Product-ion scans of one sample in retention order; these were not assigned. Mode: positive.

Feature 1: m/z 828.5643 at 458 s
mz,intensity
309.278,100
310.282,21
811.574,14
812.579,10
277.219,9
95.084,8
365.144,8
117.070,7
825.461,7
349.207,7
107.089,7
341.272,7
105.070,6
197.134,6

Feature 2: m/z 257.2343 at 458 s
mz,intensity
103.074,100
125.095,46
117.090,42
121.095,40
145.120,40
101.057,39
148.102,35
153.125,32
143.107,28
116.062,26
127.142,26
177.146,26
97.099,24
237.222,24

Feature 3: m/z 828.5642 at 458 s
mz,intensity
309.277,100
310.280,20
385.219,13
826.577,13
811.581,13
365.133,11
386.729,11
825.464,11
705.490,10
826.976,10
246.149,10
497.354,10
825.944,10
168.989,10

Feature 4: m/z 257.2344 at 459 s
mz,intensity
103.072,100
149.132,55
135.115,52
145.122,51
101.059,46
173.153,44
117.090,42
139.110,40
237.219,36
159.138,31
105.047,29
105.033,28
111.114,28
110.103,27

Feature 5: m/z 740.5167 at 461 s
mz,intensity
309.374,100
310.379,33
723.757,23
119.122,22
337.205,21
724.758,13
427.329,12
738.766,12
737.647,10
145.139,9
470.388,9
583.500,9
206.191,9
177.165,8

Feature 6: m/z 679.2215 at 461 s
mz,intensity
365.249,100
337.209,67
366.254,33
338.209,13
339.219,7
677.650,6
337.150,4
177.144,4
256.297,4
233.245,3
237.209,3
143.152,3
201.171,3
223.203,3

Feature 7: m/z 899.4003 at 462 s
mz,intensity
177.201,100
377.432,69
577.664,43
105.098,29
378.438,16
178.205,14
201.239,11
578.668,11
777.898,11
778.899,9
111.113,9
705.800,7
579.670,7
123.121,6

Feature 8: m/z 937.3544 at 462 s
mz,intensity
337.331,100
177.200,79
465.443,79
284.344,71
679.924,71
594.347,61
817.023,58
231.236,55
493.658,55
726.653,55
300.114,53
495.666,53
626.832,53
876.813,53

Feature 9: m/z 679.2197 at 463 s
mz,intensity
365.250,100
337.209,46
366.254,20
338.212,12
367.253,9

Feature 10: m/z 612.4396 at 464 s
mz,intensity
295.198,100
310.282,77
568.448,66
359.291,62
291.226,57
149.139,55
189.171,55
125.093,51
427.354,51
227.132,49
297.238,49
312.226,49
341.297,49
558.486,49

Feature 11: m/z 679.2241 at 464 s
mz,intensity
365.132,100
337.102,46
366.139,45
338.106,14
367.138,11
339.105,6
677.415,4
121.067,4
677.533,3
248.883,3
366.253,3

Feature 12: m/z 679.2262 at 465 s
mz,intensity
365.134,100
337.103,61
366.137,26
338.103,26
677.427,9
284.288,4
145.100,4
149.061,4
408.283,4
675.406,4
676.447,4
336.189,3
367.139,3
105.063,3

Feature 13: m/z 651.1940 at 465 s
mz,intensity
337.102,100
338.106,17
649.469,12
307.156,8
309.274,5
357.139,5
603.403,5
220.093,4
527.349,4
125.090,4
459.370,4
513.313,4
235.170,4
240.150,4

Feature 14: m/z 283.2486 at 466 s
mz,intensity
247.241,100
135.115,54
149.130,47
265.250,41
125.095,37
153.124,36
167.143,27
95.085,25
181.152,24
191.179,23
97.102,22
139.109,21
109.099,20
248.242,20

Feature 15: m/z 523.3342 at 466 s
mz,intensity
521.211,100
521.345,78
309.276,23
246.141,20
313.269,19
485.385,17
315.290,17
208.114,15
244.116,15
245.140,15
498.490,15
499.076,15
507.506,15
520.420,15

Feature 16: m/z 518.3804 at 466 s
mz,intensity
313.271,100
483.364,56
245.137,53
177.090,38
227.125,38
484.371,33
314.273,27
246.140,16
309.278,15
105.033,14
481.347,12
228.136,10
485.380,10
378.191,9

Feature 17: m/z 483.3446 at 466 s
mz,intensity
239.234,100
227.122,91
339.222,79
465.372,54
309.681,51
221.147,47
117.086,42
141.111,42
197.151,42
202.907,42
297.241,42
442.232,42
167.066,40
299.260,40

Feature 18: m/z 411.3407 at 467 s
mz,intensity
177.089,100
393.350,61
161.089,44
175.151,35
252.048,34
105.069,33
131.081,33
159.113,32
198.135,32
125.097,30
146.074,30
167.089,30
273.022,30
137.135,29

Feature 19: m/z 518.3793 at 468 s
mz,intensity
313.270,100
227.125,94
245.137,94
483.364,66
177.088,24
484.365,22
314.278,21
246.140,18
481.352,14
315.273,14
243.123,11
515.365,11
125.094,10
482.352,9

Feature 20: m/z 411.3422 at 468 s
mz,intensity
121.102,100
91.055,60
93.073,60
177.089,58
211.151,56
297.255,56
145.062,53
147.114,53
161.135,53
175.156,53
315.237,53
159.077,51
219.203,51
258.221,51

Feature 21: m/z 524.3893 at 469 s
mz,intensity
521.342,100
521.208,65
522.216,56
479.388,41
480.396,37
521.393,26
395.320,22
522.579,22
105.033,20
105.070,19
195.124,19
259.161,19
454.771,19
480.979,19

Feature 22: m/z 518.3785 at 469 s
mz,intensity
483.366,100
227.126,77
245.138,76
313.273,71
481.351,56
484.372,34
243.121,24
177.089,23
485.366,18
246.140,17
314.275,17
244.124,16
482.359,15
315.282,12

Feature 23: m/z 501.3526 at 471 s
mz,intensity
483.366,100
227.126,46
484.368,37
245.136,35
313.271,27
228.132,15
125.094,11
314.277,9
107.082,9
171.099,7
246.136,7
239.235,6
485.366,5
346.196,5

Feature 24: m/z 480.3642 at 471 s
mz,intensity
435.365,100
227.127,73
171.098,62
189.110,59
239.147,49
239.233,33
267.145,25
313.316,23
320.145,23
125.099,22
221.138,22
426.298,22
436.369,22
205.085,21

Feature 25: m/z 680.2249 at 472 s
mz,intensity
365.134,100
337.102,62
366.133,21
338.104,11
677.434,6
367.131,5
339.104,4
189.963,3

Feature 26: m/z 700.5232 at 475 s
mz,intensity
683.538,100
337.102,91
133.082,62
105.034,60
684.518,60
343.154,57
163.075,52
698.463,51
577.299,48
177.090,47
338.107,47
681.449,38
125.097,35
255.195,35

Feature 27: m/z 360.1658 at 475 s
mz,intensity
163.074,100
105.031,27
164.078,11
106.034,6

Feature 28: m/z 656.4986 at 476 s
mz,intensity
338.105,100
133.083,72
339.109,72
639.501,70
117.089,63
640.505,59
357.330,56
603.471,56
333.167,50
136.080,48
595.478,48
113.087,46
653.430,46
309.178,44

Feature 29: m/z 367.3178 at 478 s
mz,intensity
365.133,100
243.097,3
159.116,3
133.103,3

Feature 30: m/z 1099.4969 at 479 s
mz,intensity
177.089,100
377.193,61
777.399,52
577.298,49
778.402,24
105.031,19
255.156,16
178.094,14
111.043,13
183.102,12
378.197,12
977.497,11
201.111,11
905.460,10

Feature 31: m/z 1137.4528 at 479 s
mz,intensity
134.106,100
94.069,93
148.109,82
179.096,82
525.388,82
606.058,78
688.396,78
817.393,78
309.191,74
366.144,74
399.350,74
689.993,74
878.302,74
1117.689,74

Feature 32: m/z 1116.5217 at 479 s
mz,intensity
177.089,100
201.111,66
799.388,59
745.348,55
255.156,53
545.240,50
377.191,41
599.283,41
105.032,35
623.305,35
999.485,34
399.186,31
378.196,28
311.150,26

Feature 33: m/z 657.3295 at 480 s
mz,intensity
625.426,100
227.128,86
469.348,82
387.200,79
427.346,61
314.236,60
313.241,56
337.099,47
365.138,47
363.206,46
390.170,40
605.485,40
109.102,39
144.091,39

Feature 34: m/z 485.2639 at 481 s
mz,intensity
141.111,100
482.328,28
437.791,27
124.034,26
195.099,26
462.108,26
177.093,25
163.075,24
93.075,23
168.139,23
249.115,23
253.220,22
341.301,22
112.085,21

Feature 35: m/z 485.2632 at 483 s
mz,intensity
141.111,100
215.129,57
453.345,53
178.100,35
113.092,34
179.098,34
377.210,34
209.120,33
483.361,33
193.085,32
378.992,30
167.143,29
239.898,29
291.263,28

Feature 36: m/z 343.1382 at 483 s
mz,intensity
163.073,100
105.032,53
164.075,16
106.037,8
123.112,7
305.243,7
105.068,6
141.114,6
240.229,6
139.013,6
134.936,5
163.028,5
166.027,5
298.215,5

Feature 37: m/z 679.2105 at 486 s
mz,intensity
365.133,100
337.102,52
366.136,31
367.139,12
338.105,11
141.071,4
163.114,4
96.050,3
159.117,3
341.191,3
243.111,3
326.778,3
676.469,3
660.541,3

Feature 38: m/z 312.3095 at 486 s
mz,intensity
149.058,100
105.032,24
107.084,12
135.116,10
158.989,10
196.095,10
150.019,9
211.166,9
197.126,9
179.099,9
267.143,9
301.031,9
184.884,8
265.141,8

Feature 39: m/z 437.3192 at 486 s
mz,intensity
221.126,100
239.145,97
145.098,79
232.143,79
159.112,68
149.057,66
227.136,66
110.101,63
148.116,63
173.098,63
171.118,61
187.151,61
204.146,61
254.164,61

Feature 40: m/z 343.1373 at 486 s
mz,intensity
163.073,100
105.033,56
164.077,18
106.036,13
228.089,9
116.987,8
187.115,8
320.223,7
216.185,7

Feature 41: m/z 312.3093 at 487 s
mz,intensity
149.057,100
160.008,18
147.109,16
268.298,16
105.031,16
241.026,16
248.259,16
257.238,16
310.073,15
292.159,14
169.079,14
203.032,14
203.173,14
212.204,14

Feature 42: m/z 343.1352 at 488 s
mz,intensity
163.074,100
105.033,29
164.077,19
327.062,12
195.107,7
141.110,7
183.136,7
193.130,6
245.261,6
322.176,6
106.031,5

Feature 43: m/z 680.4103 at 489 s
mz,intensity
365.135,100
337.103,55
366.137,34
367.144,6
368.140,4
677.448,4
233.171,3
112.088,3
221.052,3
338.106,3
137.058,3
221.123,3
677.318,3

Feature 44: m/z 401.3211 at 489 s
mz,intensity
291.266,100
399.304,70
383.331,60
135.114,57
327.260,47
215.183,43
110.107,35
129.057,32
149.093,31
155.085,31
281.056,31
123.079,30
175.119,30
121.101,29

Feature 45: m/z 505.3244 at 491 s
mz,intensity
467.358,100
199.135,89
354.087,71
177.076,68
261.259,68
163.114,63
485.231,63
112.085,61
203.136,61
133.083,58
469.382,58
476.243,58
338.110,55
359.272,55

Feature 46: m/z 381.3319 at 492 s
mz,intensity
133.103,100
131.083,61
227.175,61
105.069,56
199.147,51
145.102,49
91.052,46
147.115,42
157.098,40
379.143,40
103.054,38
213.161,37
128.061,36
165.160,36

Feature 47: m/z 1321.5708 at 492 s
mz,intensity
177.090,100
745.349,44
377.196,43
1317.683,38
945.445,33
946.434,31
1316.667,31
800.397,29
378.201,29
799.382,27
1319.719,27
105.030,27
1000.498,26
1318.682,25

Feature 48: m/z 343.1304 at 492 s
mz,intensity
163.073,100
105.032,36
164.077,16
152.064,7
205.123,6
127.079,6
251.042,6
106.034,6
269.221,6
137.093,5
215.025,5
237.900,5
327.062,5
341.290,5

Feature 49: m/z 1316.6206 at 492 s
mz,intensity
177.089,100
377.194,80
378.194,29
201.109,25
577.299,24
255.159,20
745.341,16
105.033,16
945.449,15
799.381,15
379.189,13
578.303,13
800.396,11
111.041,11

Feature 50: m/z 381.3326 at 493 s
mz,intensity
145.099,100
131.082,71
213.166,65
173.132,55
133.098,52
142.074,48
121.096,47
215.179,44
241.191,44
119.084,42
111.114,40
141.168,40
247.238,40
91.053,39

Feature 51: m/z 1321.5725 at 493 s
mz,intensity
177.091,100
1318.689,67
799.392,64
1319.689,60
945.455,54
545.237,51
255.160,44
1199.597,44
745.344,43
105.032,41
377.195,41
401.216,41
999.489,41
409.192,37

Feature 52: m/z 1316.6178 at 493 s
mz,intensity
177.087,100
377.190,58
401.210,38
255.155,37
201.109,31
378.196,24
799.395,24
403.205,19
1199.611,19
111.043,18
147.061,17
599.283,17
810.365,17
125.059,15

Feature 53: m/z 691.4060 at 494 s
mz,intensity
227.127,100
415.229,100
483.359,94
484.371,73
365.142,71
689.472,68
653.457,67
228.132,62
535.429,59
209.074,55
349.192,55
377.237,50
688.461,50
485.386,48

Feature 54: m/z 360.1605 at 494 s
mz,intensity
163.074,100
105.032,29
164.076,13

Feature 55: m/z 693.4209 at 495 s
mz,intensity
655.469,100
227.126,86
691.441,77
399.218,67
398.222,60
417.238,58
209.080,51
483.363,51
365.137,49
397.215,44
484.366,43
381.111,38
228.127,37
415.226,37

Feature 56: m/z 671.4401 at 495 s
mz,intensity
227.125,100
415.230,91
397.219,79
653.458,75
483.366,60
654.465,30
228.131,25
125.095,24
398.224,24
484.372,21
416.231,16
245.138,15
153.089,9
189.111,8

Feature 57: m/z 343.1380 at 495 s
mz,intensity
163.074,100
105.033,51
164.078,27
106.035,10
111.042,7
341.232,7
177.085,7
245.061,6
135.075,6
287.270,6
299.310,6
165.078,5

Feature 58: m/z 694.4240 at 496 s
mz,intensity
691.466,100
381.101,72
675.494,72
661.466,53
692.482,45
673.950,43
127.035,41
199.164,41
249.099,41
271.264,40
398.227,40
193.066,38
205.113,38
215.171,38

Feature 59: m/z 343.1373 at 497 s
mz,intensity
163.074,100
105.032,41
164.079,11
299.310,8
155.107,7
193.155,7
197.185,7
245.195,7
317.954,7
334.195,7
165.078,7
298.306,6
129.987,6
305.278,6

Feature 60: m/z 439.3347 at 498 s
mz,intensity
175.146,100
421.341,100
147.111,97
122.100,94
215.183,82
271.237,76
295.157,74
383.293,74
121.101,71
151.107,71
207.169,71
422.371,71
129.064,68
135.114,68

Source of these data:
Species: Homo sapiens
MS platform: maXis
This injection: material: skin swab
Dataset: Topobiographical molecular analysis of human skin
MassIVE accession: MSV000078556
